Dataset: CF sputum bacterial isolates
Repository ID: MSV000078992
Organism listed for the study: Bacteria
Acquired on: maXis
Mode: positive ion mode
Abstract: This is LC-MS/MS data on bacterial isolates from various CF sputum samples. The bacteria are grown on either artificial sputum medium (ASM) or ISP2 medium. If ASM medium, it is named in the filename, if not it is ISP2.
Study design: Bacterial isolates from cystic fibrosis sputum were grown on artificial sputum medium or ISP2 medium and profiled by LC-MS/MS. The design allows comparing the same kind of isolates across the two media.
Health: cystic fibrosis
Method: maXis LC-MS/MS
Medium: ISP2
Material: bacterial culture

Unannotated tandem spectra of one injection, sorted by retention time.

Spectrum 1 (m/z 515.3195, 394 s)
122.058:6 136.916:10 163.170:7 167.002:4 185.043:7 203.059:4 208.085:5 248.141:7 263.124:10 267.927:8 282.126:9 295.197:7 297.111:7 336.170:10 351.114:5 354.260:8 359.246:5 370.832:8 401.166:6 413.797:6 469.283:8 485.269:8 490.106:6 512.450:6 513.232:5 513.350:8 513.440:5 515.318:100

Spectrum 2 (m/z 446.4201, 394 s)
150.105:38 206.990:24 268.148:18 280.348:21 286.969:22 290.275:19 300.289:24 315.208:24 316.212:18 320.044:31 339.216:17 340.356:67 341.347:25 352.973:21 373.173:24 377.146:19 379.150:20 383.147:28 384.385:64 387.149:17 412.163:20 423.174:24 428.416:26 433.903:19 437.195:16 444.279:21 444.365:35 446.415:100

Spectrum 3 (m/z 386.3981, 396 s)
109.064:14 135.111:15 156.174:13 169.050:22 197.087:15 198.035:9 211.222:12 217.999:20 231.900:22 253.010:16 262.906:14 274.266:13 288.840:9 307.136:19 314.199:14 321.202:16 323.950:14 324.322:100 324.360:76 325.326:58 328.067:10 336.134:17 338.231:15 366.370:20 384.343:17 384.390:13 384.418:13 386.397:49

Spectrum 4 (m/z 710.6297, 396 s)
116.060:7 163.109:9 168.109:8 243.938:6 268.915:6 288.915:12 321.256:9 329.080:7 342.894:8 348.862:7 349.182:8 350.186:7 353.265:8 375.251:8 377.207:7 377.424:7 379.294:7 380.348:100 381.204:8 381.353:31 382.344:13 383.030:7 409.196:8 413.251:7 478.296:6 503.160:6 537.003:6 708.189:6

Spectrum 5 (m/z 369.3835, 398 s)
95.075:21 103.018:23 129.982:17 141.122:22 147.110:12 166.879:10 198.008:20 200.130:13 202.204:18 214.812:21 223.072:17 235.917:17 267.000:13 277.094:20 280.292:4 293.103:17 312.333:11 313.322:12 321.199:15 324.321:100 325.326:35 331.211:18 346.651:21

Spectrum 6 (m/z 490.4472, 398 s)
158.961:39 161.083:37 189.087:31 191.013:26 220.923:30 225.065:36 226.245:62 227.015:29 233.184:26 238.159:29 256.262:24 283.255:35 287.024:28 352.944:28 357.831:25 380.155:34 384.389:100 389.212:30 406.104:26 428.414:24 433.125:42 434.198:35 436.369:35 445.905:39 448.248:33 488.299:28 488.409:34 490.444:75

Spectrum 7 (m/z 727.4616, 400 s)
129.978:33 175.943:29 288.918:45 289.185:34 292.238:32 319.163:37 332.957:24 369.330:25 387.345:26 388.807:29 395.327:24 399.078:27 399.207:27 400.160:27 400.215:27 401.147:27 433.141:30 456.792:31 458.814:25 468.892:26 485.252:29 510.757:26 512.994:49 516.466:30 595.296:27 631.208:26 725.212:29 727.460:100

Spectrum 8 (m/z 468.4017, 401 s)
140.060:27 155.102:43 203.928:44 232.925:36 241.057:35 262.916:29 275.820:29 279.177:31 289.892:35 295.074:24 298.312:51 299.307:29 331.206:23 331.905:35 354.856:24 373.250:28 383.252:45 385.031:23 387.267:29 406.232:30 408.271:24 411.922:20 432.193:30 433.298:34 451.302:20 465.319:32 466.362:34 468.398:100

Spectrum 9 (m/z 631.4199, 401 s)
123.074:7 133.079:10 137.942:7 219.172:7 241.223:9 245.073:7 247.204:11 250.939:7 256.265:8 265.886:8 273.219:7 276.210:8 291.228:11 301.137:100 302.142:15 302.242:9 303.144:13 309.197:8 353.264:47 363.851:7 442.934:8 454.261:7 483.886:7 497.313:7 501.996:9 506.602:7 567.256:7 629.377:8

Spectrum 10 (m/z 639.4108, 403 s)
125.127:12 166.085:9 177.100:9 241.101:11 267.113:9 270.273:11 304.263:12 307.178:10 307.223:10 308.173:10 309.190:9 311.124:10 333.153:9 350.894:10 353.269:12 354.264:10 401.230:9 419.165:10 470.107:10 474.283:11 518.443:11 526.179:9 581.238:27 582.251:10 583.240:9 633.084:9 637.321:9 639.406:100

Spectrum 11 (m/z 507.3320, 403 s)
133.081:79 148.076:69 178.055:66 198.983:67 206.098:93 206.922:71 225.100:69 238.954:72 259.113:74 262.271:64 264.107:67 272.190:100 282.320:74 306.244:79 314.209:87 340.121:100 350.264:98 358.945:71 371.054:66 371.120:71 371.189:67 388.858:69 389.242:89 415.989:66 421.204:64 500.018:75 505.319:66 505.411:66

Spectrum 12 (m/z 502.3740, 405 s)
121.057:22 133.084:19 135.110:9 147.073:9 164.101:10 165.083:11 172.053:11 174.176:10 178.108:9 200.196:100 200.222:11 201.200:38 211.118:10 237.076:12 247.200:16 261.071:11 279.107:9 279.210:11 291.227:9 292.238:12 302.208:12 331.206:9 334.182:9 400.808:10 417.968:9 422.806:11 435.849:9 502.376:55

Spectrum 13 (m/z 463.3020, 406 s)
87.075:11 151.086:12 168.011:20 186.087:15 196.080:12 215.089:14 243.037:15 246.983:11 276.987:11 280.921:9 295.173:14 312.315:14 328.157:11 337.159:9 338.169:15 363.149:14 364.143:14 365.222:12 377.196:11 378.190:13 386.308:11 393.205:17 401.171:13 419.218:11 438.203:15 461.220:10 461.336:15 463.299:100

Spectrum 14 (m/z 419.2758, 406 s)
94.057:24 124.122:20 140.060:28 146.972:19 175.139:20 189.122:26 219.075:20 226.927:24 232.934:23 239.080:20 281.262:22 284.295:92 286.117:22 293.048:21 293.133:18 294.139:22 312.332:22 317.193:22 321.199:23 321.891:21 332.210:23 335.059:24 338.238:27 348.190:23 365.127:24 384.164:26 401.162:31 419.272:100

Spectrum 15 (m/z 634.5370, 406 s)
49.027:18 125.967:17 133.081:17 134.095:19 135.073:16 149.089:18 208.812:16 235.907:15 291.224:20 302.246:36 303.150:16 304.257:18 305.260:31 306.181:19 309.169:15 327.199:15 335.248:15 347.029:16 349.182:21 353.264:100 354.268:57 366.146:15 384.137:16 388.258:24 406.215:16 429.142:19 525.173:16 581.232:60

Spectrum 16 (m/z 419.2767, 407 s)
102.085:7 127.034:5 129.964:5 155.062:6 171.052:5 193.114:5 200.090:7 280.109:8 284.294:21 285.292:8 291.161:5 293.130:4 300.910:5 316.039:7 321.902:5 326.333:4 333.161:6 337.156:5 337.185:8 354.886:4 370.361:5 383.155:6 383.958:7 396.300:7 400.984:5 401.171:8 416.331:6 419.273:100

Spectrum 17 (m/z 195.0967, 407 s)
45.939:22 49.987:40 95.042:28 121.022:100 122.944:36 132.939:34 137.021:30 158.958:30 169.070:30 171.032:11 176.979:35 181.072:26 181.077:18 181.088:37

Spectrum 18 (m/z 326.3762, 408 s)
49.030:12 123.109:8 157.992:11 160.994:11 161.123:13 180.787:9 184.205:11 186.214:9 187.220:13 203.902:11 205.916:5 213.008:8 246.933:11 257.933:9 270.231:8 280.262:8 285.015:5 291.157:10 305.966:10 311.184:8 315.661:9 326.375:100

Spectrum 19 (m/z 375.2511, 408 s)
104.994:30 119.011:35 128.104:38 147.122:16 149.025:41 171.074:29 175.026:39 175.078:26 199.056:45 207.045:42 213.080:26 232.076:36 233.025:42 246.084:48 261.058:27 269.098:37 309.267:47 312.322:34 313.325:32 315.187:36 326.332:34 338.228:24 342.018:34 347.689:25 353.190:34 355.415:14 367.191:34 375.250:100

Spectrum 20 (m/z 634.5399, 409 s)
148.074:19 158.801:23 200.783:17 203.885:19 210.111:21 213.821:21 239.047:22 291.229:28 300.906:26 301.148:21 302.946:19 304.259:37 307.834:18 345.186:20 346.229:25 351.215:20 352.316:18 353.263:100 354.266:36 393.091:21 447.254:19 483.042:20 526.189:25 581.242:48 582.229:32 600.141:18 600.228:18 632.204:25

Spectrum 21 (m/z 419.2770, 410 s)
121.058:4 138.068:4 142.050:5 170.975:4 171.054:4 184.154:4 195.095:5 199.092:7 210.965:5 217.136:4 226.035:4 239.927:4 250.935:4 284.296:6 293.136:6 299.183:5 313.194:4 315.212:5 321.146:4 326.350:5 332.206:4 333.171:4 369.825:4 383.151:8 393.209:4 396.130:4 401.164:6 419.274:100

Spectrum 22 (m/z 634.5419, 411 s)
112.066:16 159.131:13 177.106:18 210.102:15 226.945:15 257.259:15 268.011:16 291.191:14 301.140:13 303.233:33 304.259:16 307.192:16 320.251:21 341.315:14 346.940:15 351.181:14 353.118:16 353.262:100 353.312:14 354.267:40 355.913:14 357.175:17 371.162:13 393.070:13 481.420:16 520.792:14 525.169:13 581.239:60

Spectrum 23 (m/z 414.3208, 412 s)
105.066:37 133.060:24 142.986:20 165.082:10 220.931:23 232.124:28 247.199:36 256.258:16 257.099:23 263.087:34 284.283:27 295.190:32 296.196:27 306.314:22 313.194:26 314.206:58 322.187:22 323.188:24 331.211:100 332.211:31 349.215:24 367.228:28 398.184:31

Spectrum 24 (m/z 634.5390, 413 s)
87.051:23 130.939:21 133.081:31 152.145:27 262.858:19 273.917:21 285.069:18 291.198:22 292.946:17 302.251:22 304.260:40 305.257:18 307.234:19 309.257:23 320.244:27 353.265:100 354.256:21 358.158:19 393.088:47 472.198:17 500.166:26 514.930:19 562.240:23 573.095:17 581.249:33 582.246:32 613.140:21 617.424:17

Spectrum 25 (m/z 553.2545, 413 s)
120.077:51 173.073:35 198.987:48 211.104:34 217.177:39 220.929:40 223.090:28 236.158:34 239.225:30 241.023:47 268.093:34 315.965:29 341.231:43 342.102:43 351.181:30 353.186:27 372.263:27 436.763:45 464.212:42 474.353:33 506.598:39 509.095:36 509.306:28 511.083:30 512.837:28 549.477:32 551.354:65 553.252:100

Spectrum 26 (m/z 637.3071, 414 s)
133.083:31 134.994:28 137.088:23 293.767:24 304.262:41 305.260:22 308.242:23 311.145:26 313.272:24 318.189:22 331.199:28 337.039:29 353.262:100 354.196:31 354.268:39 355.271:48 356.969:23 373.262:30 392.657:34 402.224:28 457.017:33 469.107:49 525.110:25 525.178:45 575.249:26 581.245:83 582.241:24 637.305:48

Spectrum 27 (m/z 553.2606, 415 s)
133.081:20 191.175:19 215.071:20 250.873:17 256.265:18 267.253:22 269.094:27 282.147:23 294.217:19 302.244:17 313.272:20 315.056:25 317.133:17 333.052:19 351.155:23 357.195:19 373.070:19 400.418:21 445.010:23 468.375:20 487.257:22 510.106:26 511.072:20 530.110:18 545.362:20 550.452:19 551.365:19 553.255:100

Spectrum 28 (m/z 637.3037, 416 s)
149.090:13 184.068:16 239.127:13 247.168:16 260.175:24 268.116:13 297.966:13 303.247:12 304.260:39 305.187:18 305.903:13 309.141:14 309.202:14 311.019:19 326.200:13 332.214:13 353.267:100 354.265:30 355.279:16 358.968:13 363.267:14 381.296:13 392.279:16 393.079:16 446.900:16 581.239:53 583.254:14 591.186:13

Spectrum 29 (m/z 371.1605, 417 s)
123.109:67 149.042:61 173.128:77 189.167:75 190.955:57 226.958:38 231.137:93 241.054:35 249.026:64 253.156:87 283.258:51 290.049:42 295.198:64 303.234:64 309.183:45 318.190:70 322.877:70 324.312:49 326.336:46 326.865:59 327.160:85 328.006:100 332.221:64 350.261:74 353.198:68 369.214:51 369.385:96 371.162:91

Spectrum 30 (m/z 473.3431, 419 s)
91.056:25 107.963:30 114.874:32 146.967:22 163.145:34 200.952:27 205.083:34 207.102:24 215.182:22 251.046:30 257.045:25 259.248:32 281.175:34 314.213:30 331.214:23 335.161:23 342.872:24 355.185:25 357.006:24 369.137:24 393.197:32 394.998:33 397.227:30 409.144:22 410.388:31 432.334:28 448.504:30 473.343:100
